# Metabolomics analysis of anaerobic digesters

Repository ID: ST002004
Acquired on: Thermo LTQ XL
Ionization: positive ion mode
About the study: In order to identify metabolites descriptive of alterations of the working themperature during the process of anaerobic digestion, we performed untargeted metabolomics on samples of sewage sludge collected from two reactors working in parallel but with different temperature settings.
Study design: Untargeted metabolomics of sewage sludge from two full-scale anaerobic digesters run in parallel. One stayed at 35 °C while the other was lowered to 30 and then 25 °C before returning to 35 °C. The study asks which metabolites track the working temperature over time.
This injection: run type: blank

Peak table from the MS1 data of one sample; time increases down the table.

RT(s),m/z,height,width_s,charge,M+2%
1135,278.955,8.4e3,9,-,-
1136,237.978,1.2e4,16,-,-
1136,183.975,1.1e4,9,-,-
1136,168.122,8.3e3,39,-,-
1136,202.027,7.8e3,13,-,-
1137,325.068,1.2e4,8,-,-
1137,167.110,1.1e4,16,-,-
1137,289.113,8.7e3,11,-,-
1137,139.992,6.5e3,9,-,-
1138,146.094,1.6e4,16,-,-
1138,255.989,6.9e3,11,-,-
1139,81.987,4.0e4,40,-,-
1139,326.068,1.8e4,20,-,-
1139,59.073,9.9e3,132,-,-
1139,66.149,9.9e3,138,-,-
1139,177.006,5.7e3,7,-,-
1140,287.116,9.6e4,5,-,-
1140,192.141,5.3e4,76,-,-
1140,138.938,1.3e4,14,-,-
1140,220.021,8.8e3,29,-,-
1140,139.987,8.0e3,8,-,-
1141,118.086,1.5e4,6,-,-
1141,98.975,1.4e4,9,-,-
1142,256.949,8.6e3,17,-,-
1143,358.368,1.1e4,38,-,-
1143,330.336,9.3e3,13,-,-
1143,436.255,5.8e3,17,-,-
1144,286.108,2.4e4,10,-,-
1144,180.978,2.2e4,10,-,-
1144,164.049,1.9e4,145,-,-
1144,199.180,1.0e4,21,-,-
1145,140.001,2.8e5,15,1,-
1145,165.109,2.4e5,9,1,-
1145,287.116,1.1e5,30,-,-
1145,112.896,1.7e4,17,-,-
1145,294.929,1.2e4,8,-,-
1145,286.122,1.1e4,10,-,-
1145,372.347,8.2e3,15,-,-
1147,164.114,4.8e4,7,-,-
1147,146.093,2.0e4,15,-,-
1147,365.157,7.0e3,10,-,-
1147,378.321,6.8e3,7,-,-
1147,227.001,6.4e3,7,-,-
1148,207.159,1.5e4,16,-,-
1148,164.079,1.2e4,13,-,-
1148,98.975,9.0e3,13,-,-
1149,237.978,1.1e4,11,-,-
1149,193.142,9.6e3,32,-,-
1150,286.119,3.3e4,11,-,-
1150,60.057,1.2e4,9,-,-
1150,114.892,8.5e3,48,-,-
1150,298.994,5.7e3,13,-,-
1150,77.004,5.6e3,14,-,-
1151,288.117,1.6e4,10,-,-
1151,198.950,7.3e3,17,-,-
1151,202.018,6.3e3,12,-,-
1151,166.966,5.1e3,10,-,-
1152,181.028,3.0e5,12,-,-
1152,204.141,1.3e4,25,-,-
1152,109.076,9.9e3,17,-,-
1152,267.171,9.3e3,36,-,-
1152,56.049,5.6e3,10,-,-
1153,165.109,2.6e5,20,-,-
1153,225.002,9.0e3,6,-,-
1153,415.324,5.3e3,13,-,-
1154,118.086,1.8e4,19,-,-
1155,146.093,1.9e4,5,-,-
1155,330.336,6.0e3,5,-,-
1155,183.975,5.9e3,5,-,-
1157,158.153,7.6e3,14,-,-
1158,183.047,1.2e4,34,-,-
1159,164.079,1.9e4,22,-,-
1159,164.140,1.8e4,29,-,-
1159,222.004,8.6e3,5,-,-
1159,213.934,7.0e3,8,-,-
1160,167.110,7.8e3,14,-,-
1160,79.990,7.2e3,4,-,-
1160,237.944,5.6e3,5,-,-
1161,98.975,1.4e4,11,-,-
1161,463.302,1.3e4,47,-,-
1161,164.126,1.0e4,20,-,-
1162,200.018,1.0e4,24,-,-
1162,168.122,8.4e3,22,-,-
1162,112.895,2.2e4,18,-,-
1162,326.066,1.5e4,16,-,-
1162,80.993,1.0e4,98,-,-
1162,158.986,8.8e3,40,-,-
1162,411.321,8.1e3,17,-,-
1163,164.114,4.7e4,17,-,-
1163,146.093,2.0e4,7,-,-
1163,164.121,1.4e4,14,-,-
1163,155.154,1.3e4,4,-,-
1163,567.328,8.5e3,25,-,-
1163,180.950,8.4e3,14,-,-
1164,325.072,1.8e4,16,-,-
1164,146.095,9.9e3,15,-,-
1164,338.967,8.4e3,9,-,-
1165,59.053,8.4e3,10,-,-
1166,288.117,1.2e4,10,-,-
1167,166.106,1.7e5,72,-,-
